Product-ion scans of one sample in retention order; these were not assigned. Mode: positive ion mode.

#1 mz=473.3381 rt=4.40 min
big peaks [> 50 %]: m/z 273.223; 414.337
mid-size peaks [15–50 %]: m/z 149.097; 161.131; 274.225; 385.311; 415.340
small peaks [≤ 15 %]: m/z 121.101; 145.100; 149.129; 163.110; 173.127; 199.147; 255.209; 396.326; 397.313; 416.346; 456.339

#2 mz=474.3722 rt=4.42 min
big peaks [> 50 %]: m/z 273.222; 414.337
mid-size peaks [15–50 %]: m/z 149.096; 161.132; 255.212; 274.225; 385.311; 415.340
small peaks [≤ 15 %]: m/z 131.085; 147.118; 159.117; 162.132; 163.111; 256.214; 386.313; 396.328; 397.322; 456.349

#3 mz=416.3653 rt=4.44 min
big peaks [> 50 %]: m/z 161.132; 255.212; 273.222; 398.342
mid-size peaks [15–50 %]: m/z 147.116; 274.226; 399.344
small peaks [≤ 15 %]: m/z 114.090; 124.110; 126.127; 133.102; 135.117; 145.099; 159.117; 162.133; 163.109; 173.130; 256.215

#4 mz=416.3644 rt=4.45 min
big peaks [> 50 %]: m/z 161.132; 255.211; 273.222; 398.342
mid-size peaks [15–50 %]: m/z 147.117; 274.225; 399.346
small peaks [≤ 15 %]: m/z 114.090; 124.111; 126.127; 133.100; 135.116; 145.101; 159.116; 162.136; 163.111; 173.132; 256.215

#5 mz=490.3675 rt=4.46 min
big peaks [> 50 %]: m/z 430.332
mid-size peaks [15–50 %]: m/z 255.211; 273.222; 383.295; 412.321; 431.335; 472.342
small peaks [≤ 15 %]: m/z 121.064; 147.117; 161.097; 161.133; 165.091; 178.122; 256.215; 274.224; 384.297; 413.324; 473.347

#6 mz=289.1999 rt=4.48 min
big peaks [> 50 %]: m/z 228.125; 243.148; 258.174
mid-size peaks [15–50 %]: m/z 199.086; 213.103; 215.153; 227.118; 229.134; 231.150; 242.142; 244.150; 257.166; 259.145
small peaks [≤ 15 %]: m/z 212.104; 212.141; 214.115; 230.152; 241.135

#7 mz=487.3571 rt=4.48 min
big peaks [> 50 %]: m/z 430.331
mid-size peaks [15–50 %]: m/z 255.210; 273.221; 383.294; 412.321; 472.341
small peaks [≤ 15 %]: m/z 121.064; 147.118; 159.117; 161.096; 161.132; 165.090; 173.130; 178.122; 179.102; 401.304; 413.315; 431.332

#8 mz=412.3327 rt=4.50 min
big peaks [> 50 %]: m/z 269.191; 394.311
mid-size peaks [15–50 %]: m/z 114.092; 126.128; 149.131; 159.082; 161.133; 273.217; 395.314
small peaks [≤ 15 %]: m/z 107.084; 109.099; 125.119; 135.111; 175.114; 199.116; 255.209; 270.189; 398.345

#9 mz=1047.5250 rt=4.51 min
big peaks [> 50 %]: m/z 429.301
mid-size peaks [15–50 %]: m/z 315.230; 430.306; 591.350; 592.360
small peaks [≤ 15 %]: m/z 145.046; 155.073; 163.062; 204.085; 274.090; 295.105; 301.103; 316.233; 325.117; 393.281; 411.293; 429.230; 573.350

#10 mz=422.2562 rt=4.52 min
big peaks [> 50 %]: m/z 130.064
mid-size peaks [15–50 %]: m/z 168.101; 180.102
small peaks [≤ 15 %]: m/z 108.080; 126.090; 131.068; 150.092; 169.106; 181.103; 293.187; 295.146; 296.148

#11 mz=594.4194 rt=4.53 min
big peaks [> 50 %]: m/z 306.154
mid-size peaks [15–50 %]: m/z 107.083; 144.102; 304.137
small peaks [≤ 15 %]: m/z 84.082; 93.070; 121.099; 133.096; 147.118; 149.133; 161.130; 163.150; 246.136; 267.168; 305.142; 307.161; 468.273; 470.259

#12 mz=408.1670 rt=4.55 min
big peaks [> 50 %]: m/z 263.081
mid-size peaks [15–50 %]: m/z 264.085; 281.093
small peaks [≤ 15 %]: m/z 206.086; 235.088; 263.030; 281.058; 282.098; 291.073; 309.088; 310.092; 339.217; 362.147; 390.151

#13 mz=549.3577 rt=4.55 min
big peaks [> 50 %]: m/z 300.182; 424.264
mid-size peaks [15–50 %]: m/z 257.164; 285.160; 299.176; 425.262
small peaks [≤ 15 %]: m/z 217.155; 258.173; 259.179; 301.186; 331.207; 406.255; 426.268; 493.992; 511.348; 532.335; 546.328; 547.367

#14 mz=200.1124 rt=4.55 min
big peaks [> 50 %]: m/z 109.052
mid-size peaks [15–50 %]: m/z 106.064; 185.084; 200.109
small peaks [≤ 15 %]: m/z 80.047; 107.071; 108.042; 146.963; 155.084; 156.084; 166.076; 198.092

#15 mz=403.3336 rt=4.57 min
big peaks [> 50 %]: m/z 400.357; 401.359
mid-size peaks [15–50 %]: m/z 239.174; 385.308
small peaks [≤ 15 %]: m/z 91.052; 115.962; 121.098; 143.083; 145.102; 159.117; 183.110; 185.130; 199.147; 201.160; 213.163; 215.180; 241.193; 255.213

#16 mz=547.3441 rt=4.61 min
big peaks [> 50 %]: m/z 422.244
mid-size peaks [15–50 %]: m/z 255.149; 423.248
small peaks [≤ 15 %]: m/z 256.153; 271.144; 362.223; 424.252

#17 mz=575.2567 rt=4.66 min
big peaks [> 50 %]: m/z 330.100; 450.157
mid-size peaks [15–50 %]: m/z 451.161
small peaks [≤ 15 %]: m/z 102.089; 134.103; 159.115; 173.127; 174.095; 241.042; 270.084; 312.085; 330.052; 331.071; 331.098; 363.148; 452.170; 572.031; 575.252

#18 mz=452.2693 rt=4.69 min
big peaks [> 50 %]: m/z 160.075
mid-size peaks [15–50 %]: m/z 161.077
small peaks [≤ 15 %]: m/z 127.093; 130.065; 133.102; 143.088; 145.050; 146.057; 148.073; 164.067; 168.105; 173.138; 180.100; 225.146; 281.074; 321.174; 368.147

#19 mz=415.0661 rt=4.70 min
big peaks [> 50 %]: m/z 255.212; 273.221; 398.340
mid-size peaks [15–50 %]: m/z 161.133; 256.216
small peaks [≤ 15 %]: m/z 119.084; 126.124; 133.102; 135.115; 147.115; 148.120; 159.116; 163.109; 173.131; 187.146; 274.225; 397.340; 399.348

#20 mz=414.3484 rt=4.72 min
big peaks [> 50 %]: m/z 161.132; 271.205; 396.326
mid-size peaks [15–50 %]: m/z 253.194; 255.211; 272.210; 397.332
small peaks [≤ 15 %]: m/z 105.068; 114.089; 124.112; 126.123; 149.134; 161.097; 162.138; 173.133; 213.164; 273.219; 398.339

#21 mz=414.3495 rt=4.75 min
big peaks [> 50 %]: m/z 161.132; 271.206; 396.326
mid-size peaks [15–50 %]: m/z 272.208; 397.331
small peaks [≤ 15 %]: m/z 105.068; 114.091; 124.111; 126.126; 145.098; 149.131; 159.115; 161.098; 162.136; 201.160; 213.164; 253.194; 273.215

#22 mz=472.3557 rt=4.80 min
big peaks [> 50 %]: m/z 271.205; 412.318
mid-size peaks [15–50 %]: m/z 161.133; 394.307; 413.324
small peaks [≤ 15 %]: m/z 121.096; 123.081; 131.084; 149.096; 162.129; 163.109; 173.132; 189.120; 211.152; 253.197; 272.208; 383.296; 454.330

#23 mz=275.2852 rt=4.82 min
big peaks [> 50 %]: m/z 256.264
mid-size peaks [15–50 %]: m/z 88.075; 102.092; 106.085
small peaks [≤ 15 %]: m/z 104.070; 105.071; 111.102; 147.114; 163.048; 191.078; 212.236; 230.244; 257.266; 258.269

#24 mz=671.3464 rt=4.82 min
big peaks [> 50 %]: m/z 509.271
mid-size peaks [15–50 %]: m/z 110.053; 229.161; 315.083; 365.102; 421.121; 481.156; 510.271; 602.047; 669.221
small peaks [≤ 15 %]: m/z 101.004; 110.106; 139.072; 301.153; 578.293; 582.011; 623.019

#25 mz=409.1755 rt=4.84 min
big peaks [> 50 %]: m/z 263.076; 339.227
mid-size peaks [15–50 %]: m/z 114.071; 117.070; 121.095; 132.084; 165.134; 290.108; 341.249

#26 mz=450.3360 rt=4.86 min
big peaks [> 50 %]: m/z 201.162; 321.258; 339.268; 414.300
mid-size peaks [15–50 %]: m/z 135.117; 147.115; 149.133; 158.082; 161.133; 163.112; 175.148; 177.127; 189.163; 211.147; 215.178; 254.204; 340.271; 415.299

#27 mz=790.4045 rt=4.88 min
big peaks [> 50 %]: m/z 105.068; 409.162
mid-size peaks [15–50 %]: m/z 121.063; 267.123; 387.181
small peaks [≤ 15 %]: m/z 93.066; 105.047; 106.073; 122.069; 129.054; 147.066; 268.124; 281.104; 369.174; 388.183; 404.247; 407.246; 410.167

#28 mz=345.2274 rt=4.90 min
big peaks [> 50 %]: m/z 285.197
mid-size peaks [15–50 %]: m/z 146.060; 184.076; 206.067; 284.200; 286.205
small peaks [≤ 15 %]: m/z 144.043; 147.056; 161.071; 162.055; 170.060; 173.070; 185.071; 187.084; 216.066; 219.075; 256.260; 282.181

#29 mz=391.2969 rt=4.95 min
big peaks [> 50 %]: m/z 215.177
mid-size peaks [15–50 %]: m/z 107.087; 133.102; 145.102; 147.115; 159.116; 161.134; 187.147; 199.148; 201.162; 211.148; 213.165; 216.181; 309.256; 327.269; 355.264
small peaks [≤ 15 %]: m/z 163.147; 261.183

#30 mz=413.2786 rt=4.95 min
big peaks [> 50 %]: m/z 161.133; 271.220
mid-size peaks [15–50 %]: m/z 112.042; 130.063; 162.133; 175.111; 177.177; 180.106; 258.229; 273.223; 287.204; 396.299; 411.191

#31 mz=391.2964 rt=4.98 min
big peaks [> 50 %]: m/z 215.180
mid-size peaks [15–50 %]: m/z 145.102; 147.118; 161.132; 201.162; 213.164; 216.184; 309.257; 327.267; 337.251; 355.263
small peaks [≤ 15 %]: m/z 107.085; 119.085; 121.098; 199.149; 225.166; 243.176; 319.239

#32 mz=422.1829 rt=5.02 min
big peaks [> 50 %]: m/z 263.082
mid-size peaks [15–50 %]: m/z 264.082; 281.092
small peaks [≤ 15 %]: m/z 95.085; 109.100; 112.075; 133.100; 141.063; 145.098; 147.118; 161.134; 189.167; 201.162; 203.181; 206.084; 283.242; 305.132; 309.087

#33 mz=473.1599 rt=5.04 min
big peaks [> 50 %]: m/z 137.061; 159.115; 161.144; 286.156; 339.160; 361.129; 445.106; 453.899; 471.294
mid-size peaks [15–50 %]: m/z 161.098; 163.144; 178.959; 312.096; 341.093; 343.096; 370.081; 395.206

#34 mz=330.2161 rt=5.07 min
big peaks [> 50 %]: m/z 328.321
mid-size peaks [15–50 %]: m/z 186.222; 188.166
small peaks [≤ 15 %]: m/z 91.056; 112.079; 113.077; 137.102; 175.078; 177.089; 185.055; 187.224; 200.107; 215.073

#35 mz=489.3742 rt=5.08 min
big peaks [> 50 %]: m/z 189.164; 201.164; 205.159
mid-size peaks [15–50 %]: m/z 133.102; 145.100; 163.150; 173.130; 175.146; 177.165; 187.148; 191.176; 203.177; 206.164; 207.173; 219.174; 407.333; 408.339; 425.339

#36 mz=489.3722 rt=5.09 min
big peaks [> 50 %]: m/z 189.164; 205.158
mid-size peaks [15–50 %]: m/z 119.084; 145.100; 175.147; 177.163; 187.148; 201.163; 203.179; 219.173; 407.330; 408.335; 425.342
small peaks [≤ 15 %]: m/z 163.111; 190.166; 191.182; 206.164; 207.173

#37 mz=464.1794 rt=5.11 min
big peaks [> 50 %]: m/z 270.141
mid-size peaks [15–50 %]: m/z 161.105; 201.087; 254.109; 256.126; 257.135; 268.124; 269.135; 271.147; 282.137; 296.156; 297.163; 332.261; 385.183; 386.186; 387.189
small peaks [≤ 15 %]: m/z 242.115; 255.122

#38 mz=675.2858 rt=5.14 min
big peaks [> 50 %]: m/z 660.244
mid-size peaks [15–50 %]: m/z 555.196; 573.210; 644.245; 645.250; 661.246
small peaks [≤ 15 %]: m/z 197.080; 367.135; 445.190; 557.180; 557.210; 570.190; 585.228; 643.245; 646.235; 657.249; 662.240

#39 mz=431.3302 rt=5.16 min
big peaks [> 50 %]: m/z 271.207
mid-size peaks [15–50 %]: m/z 159.116; 173.132; 197.136; 253.194; 254.197; 255.211; 289.218
small peaks [≤ 15 %]: m/z 95.083; 119.081; 133.102; 147.117; 161.133; 189.127; 272.209; 273.221; 281.229; 299.235

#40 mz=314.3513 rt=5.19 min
big peaks [> 50 %]: m/z 156.175; 174.185; 186.222
mid-size peaks [15–50 %]: m/z 99.043; 123.117; 133.096; 177.025; 185.009; 189.002

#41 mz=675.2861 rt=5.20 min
big peaks [> 50 %]: m/z 644.245; 645.246; 657.256
mid-size peaks [15–50 %]: m/z 643.240; 646.254; 658.260; 659.259
small peaks [≤ 15 %]: m/z 497.179; 498.200; 499.177; 511.199; 557.194; 558.200; 616.225; 630.242; 647.243; 658.195; 660.261

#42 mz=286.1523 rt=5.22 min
big peaks [> 50 %]: m/z 201.054
mid-size peaks [15–50 %]: m/z 115.053; 135.043; 143.048; 171.044
small peaks [≤ 15 %]: m/z 116.057; 144.051; 151.099; 159.043; 172.047; 173.059; 202.057

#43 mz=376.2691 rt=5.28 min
big peaks [> 50 %]: m/z 209.128; 292.203; 302.187
mid-size peaks [15–50 %]: m/z 208.146; 218.130; 275.175; 293.191; 303.186; 305.294
small peaks [≤ 15 %]: m/z 125.071; 126.052; 159.120; 191.116; 210.132; 219.113; 294.193; 332.307; 358.248

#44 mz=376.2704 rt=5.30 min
big peaks [> 50 %]: m/z 209.129; 292.202; 293.188; 302.186
mid-size peaks [15–50 %]: m/z 208.142; 218.128; 275.178; 303.192
small peaks [≤ 15 %]: m/z 125.071; 191.117; 210.113; 210.131; 219.114; 261.185; 274.190; 343.231; 357.278; 358.245

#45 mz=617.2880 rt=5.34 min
big peaks [> 50 %]: m/z 283.020
mid-size peaks [15–50 %]: m/z 333.202; 335.218; 335.258; 477.987; 540.004
small peaks [≤ 15 %]: m/z 135.116; 197.081; 203.052; 269.939; 285.029; 286.148; 308.125; 334.209; 393.970; 413.971; 455.986; 558.032

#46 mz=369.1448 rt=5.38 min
big peaks [> 50 %]: m/z 145.027; 177.054
mid-size peaks [15–50 %]: m/z 161.058; 253.086; 285.110
small peaks [≤ 15 %]: m/z 117.032; 136.052; 137.060; 146.032; 149.058; 178.057; 219.066; 221.061; 225.091; 254.090; 259.094; 270.088; 286.113

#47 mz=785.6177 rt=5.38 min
big peaks [> 50 %]: m/z 357.278
mid-size peaks [15–50 %]: m/z 339.268; 358.284
small peaks [≤ 15 %]: m/z 135.118; 161.129; 163.148; 175.152; 195.138; 247.176; 261.188; 275.203; 321.256; 340.269; 359.285; 375.289; 391.117; 392.115; 415.277

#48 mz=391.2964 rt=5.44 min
big peaks [> 50 %]: m/z 145.100; 309.258
mid-size peaks [15–50 %]: m/z 147.116; 149.131; 199.148; 201.163; 213.164; 215.179; 310.262; 337.252; 355.264
small peaks [≤ 15 %]: m/z 133.100; 159.117; 161.131; 227.179; 245.156; 319.241; 356.265

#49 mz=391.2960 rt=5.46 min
big peaks [> 50 %]: m/z 145.100; 309.258
mid-size peaks [15–50 %]: m/z 133.100; 147.116; 149.132; 159.117; 199.148; 201.163; 213.164; 215.179; 227.179; 310.261; 337.254; 355.264
small peaks [≤ 15 %]: m/z 107.085; 161.132; 173.132; 187.148

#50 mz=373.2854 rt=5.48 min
big peaks [> 50 %]: m/z 145.100; 309.256
mid-size peaks [15–50 %]: m/z 109.102; 147.115; 149.132; 159.113; 161.138; 173.131; 187.146; 199.149; 200.153; 201.157; 213.164; 215.180; 227.144; 227.178; 310.262; 355.265

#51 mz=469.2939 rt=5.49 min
big peaks [> 50 %]: m/z 97.028; 121.101; 307.228
mid-size peaks [15–50 %]: m/z 85.029; 93.071; 95.084; 105.068; 107.084; 109.102; 119.085; 127.039; 131.083; 133.099; 145.100; 147.118; 159.116; 233.189; 308.226

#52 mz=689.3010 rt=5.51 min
big peaks [> 50 %]: m/z 657.250; 658.262
mid-size peaks [15–50 %]: m/z 556.192; 557.194; 602.025; 659.268; 660.270; 671.267; 672.274; 673.276
small peaks [≤ 15 %]: m/z 308.167; 378.207; 465.428; 558.210; 574.200; 631.224; 639.985; 661.246

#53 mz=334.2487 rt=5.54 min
big peaks [> 50 %]: m/z 123.043
mid-size peaks [15–50 %]: m/z 86.096; 112.074
small peaks [≤ 15 %]: m/z 83.085; 140.104; 154.131; 163.078; 224.203; 311.081

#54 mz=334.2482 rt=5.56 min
big peaks [> 50 %]: m/z 123.043
mid-size peaks [15–50 %]: m/z 86.096
small peaks [≤ 15 %]: m/z 86.071; 112.079; 149.058; 154.122; 224.204; 231.135; 332.213

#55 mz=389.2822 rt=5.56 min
big peaks [> 50 %]: m/z 145.099; 147.117; 199.148; 215.177; 325.253
mid-size peaks [15–50 %]: m/z 107.086; 119.083; 133.100; 159.119; 161.131; 173.136; 201.164; 213.164; 307.242; 309.258; 327.269; 335.236; 355.263

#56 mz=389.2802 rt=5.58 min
big peaks [> 50 %]: m/z 147.117; 325.253
mid-size peaks [15–50 %]: m/z 145.100; 159.117; 161.133; 185.131; 197.135; 199.148; 211.148; 213.162; 243.138; 307.243; 326.256; 335.238; 353.246
small peaks [≤ 15 %]: m/z 105.070; 201.163; 229.160

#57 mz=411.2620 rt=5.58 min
big peaks [> 50 %]: m/z 123.045; 123.077; 147.121; 161.134; 173.061; 185.134; 203.146; 263.162; 269.186; 339.220; 343.229; 355.256; 377.266

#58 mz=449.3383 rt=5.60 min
big peaks [> 50 %]: m/z 305.212
mid-size peaks [15–50 %]: m/z 107.086; 123.080; 137.061; 145.099; 177.093; 189.166; 281.225; 299.238; 317.245; 413.307
small peaks [≤ 15 %]: m/z 159.112; 173.136; 211.148; 287.197; 288.207; 306.209; 325.253

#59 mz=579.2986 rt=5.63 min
big peaks [> 50 %]: m/z 261.220
mid-size peaks [15–50 %]: m/z 123.116; 147.118; 173.130; 243.208; 262.223; 335.254; 353.265
small peaks [≤ 15 %]: m/z 95.080; 121.101; 127.037; 135.116; 159.118; 161.134; 163.150; 191.004; 201.163; 339.215

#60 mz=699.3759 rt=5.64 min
big peaks [> 50 %]: m/z 537.305
mid-size peaks [15–50 %]: m/z 358.168; 538.309
small peaks [≤ 15 %]: m/z 347.095; 358.667; 359.165; 365.113; 413.230; 414.236; 421.139; 437.189; 537.244; 539.313

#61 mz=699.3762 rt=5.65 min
big peaks [> 50 %]: m/z 537.304
mid-size peaks [15–50 %]: m/z 358.164; 358.666; 538.303
small peaks [≤ 15 %]: m/z 277.139; 347.095; 359.167; 365.104; 421.134; 437.191; 539.312

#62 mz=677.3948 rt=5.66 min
big peaks [> 50 %]: m/z 261.221
mid-size peaks [15–50 %]: m/z 243.211; 262.225; 335.258
small peaks [≤ 15 %]: m/z 107.084; 109.101; 121.100; 123.116; 135.116; 147.116; 149.132; 159.116; 161.133; 163.148; 173.132; 187.149; 336.261; 353.270

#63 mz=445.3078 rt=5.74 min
big peaks [> 50 %]: m/z 409.274; 427.284
mid-size peaks [15–50 %]: m/z 121.063; 165.126; 173.098; 181.120; 183.116; 183.135; 185.132; 227.143; 245.154; 265.159; 283.168; 301.178; 311.199; 331.228; 391.264; 428.287

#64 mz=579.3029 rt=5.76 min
big peaks [> 50 %]: m/z 261.221
mid-size peaks [15–50 %]: m/z 243.210; 262.226; 353.270
small peaks [≤ 15 %]: m/z 109.100; 121.099; 135.115; 145.102; 147.115; 149.132; 159.116; 161.132; 163.148; 173.131; 187.146; 244.212; 335.259; 354.273

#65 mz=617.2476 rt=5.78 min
big peaks [> 50 %]: m/z 282.980; 300.992; 335.187
mid-size peaks [15–50 %]: m/z 264.969; 317.178; 318.185; 375.028; 540.005; 557.207
small peaks [≤ 15 %]: m/z 162.992; 240.973; 246.959; 258.980; 339.010; 357.012; 391.219; 477.990; 558.019

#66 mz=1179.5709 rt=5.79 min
big peaks [> 50 %]: m/z 375.249; 601.267
mid-size peaks [15–50 %]: m/z 376.255; 602.265
small peaks [≤ 15 %]: m/z 135.002; 155.070; 200.146; 341.043; 512.968; 583.263; 584.257; 601.181; 603.271; 623.257; 624.245

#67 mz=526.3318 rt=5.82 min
big peaks [> 50 %]: m/z 309.257
mid-size peaks [15–50 %]: m/z 145.102; 149.132; 201.164; 213.163; 310.260; 337.253; 355.263
small peaks [≤ 15 %]: m/z 109.102; 147.118; 161.131; 199.149; 215.178; 227.180; 245.154; 319.240; 356.264; 373.272

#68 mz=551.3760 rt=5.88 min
big peaks [> 50 %]: m/z 180.103
mid-size peaks [15–50 %]: m/z 136.112; 259.181; 426.283
small peaks [≤ 15 %]: m/z 124.075; 137.115; 181.107; 199.153; 217.158; 252.164; 260.186; 272.157; 300.180; 301.192; 363.072; 425.266; 427.280; 494.010

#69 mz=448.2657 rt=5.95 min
big peaks [> 50 %]: m/z 132.012
mid-size peaks [15–50 %]: m/z 388.234; 402.250
small peaks [≤ 15 %]: m/z 91.052; 93.070; 105.067; 116.072; 117.070; 119.083; 121.098; 131.015; 131.086; 137.061; 141.074; 145.100; 146.026; 342.229; 448.265

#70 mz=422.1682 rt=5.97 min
big peaks [> 50 %]: m/z 270.141
mid-size peaks [15–50 %]: m/z 271.145; 284.157
small peaks [≤ 15 %]: m/z 201.084; 241.108; 242.109; 243.112; 255.118; 256.127; 257.132; 282.142; 285.158; 328.147; 342.163; 344.177

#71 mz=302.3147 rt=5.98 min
big peaks [> 50 %]: m/z 284.296
mid-size peaks [15–50 %]: m/z 103.096; 173.132
small peaks [≤ 15 %]: m/z 95.047; 108.059; 201.131; 254.116

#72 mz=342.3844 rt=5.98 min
big peaks [> 50 %]: m/z 186.222; 202.217
mid-size peaks [15–50 %]: m/z 184.209
small peaks [≤ 15 %]: m/z 105.036; 135.034

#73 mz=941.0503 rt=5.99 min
big peaks [> 50 %]: m/z 187.108
mid-size peaks [15–50 %]: m/z 129.102
small peaks [≤ 15 %]: m/z 86.095; 136.074; 155.068; 181.096; 188.116; 209.088; 242.185; 261.173; 298.141; 299.149; 300.154; 327.198; 464.219; 499.276; 500.288; 589.285

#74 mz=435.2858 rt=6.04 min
big peaks [> 50 %]: m/z 333.245
mid-size peaks [15–50 %]: m/z 133.101; 147.044; 157.099; 161.133; 173.138; 175.151; 177.166; 185.134; 199.148; 206.132; 213.165; 255.208; 278.093; 295.149; 357.238; 375.249; 399.326

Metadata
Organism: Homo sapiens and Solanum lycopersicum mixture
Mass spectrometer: maXis
Preparation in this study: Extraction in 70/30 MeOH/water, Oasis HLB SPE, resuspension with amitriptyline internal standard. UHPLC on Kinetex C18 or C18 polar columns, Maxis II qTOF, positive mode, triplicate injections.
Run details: material: mixture of human serum (NIST SRM 1950), human fecal extracts and tomato seedling extract; extract: 70/30 methanol/water, SPE Oasis HLB; serum percent: 25
Title: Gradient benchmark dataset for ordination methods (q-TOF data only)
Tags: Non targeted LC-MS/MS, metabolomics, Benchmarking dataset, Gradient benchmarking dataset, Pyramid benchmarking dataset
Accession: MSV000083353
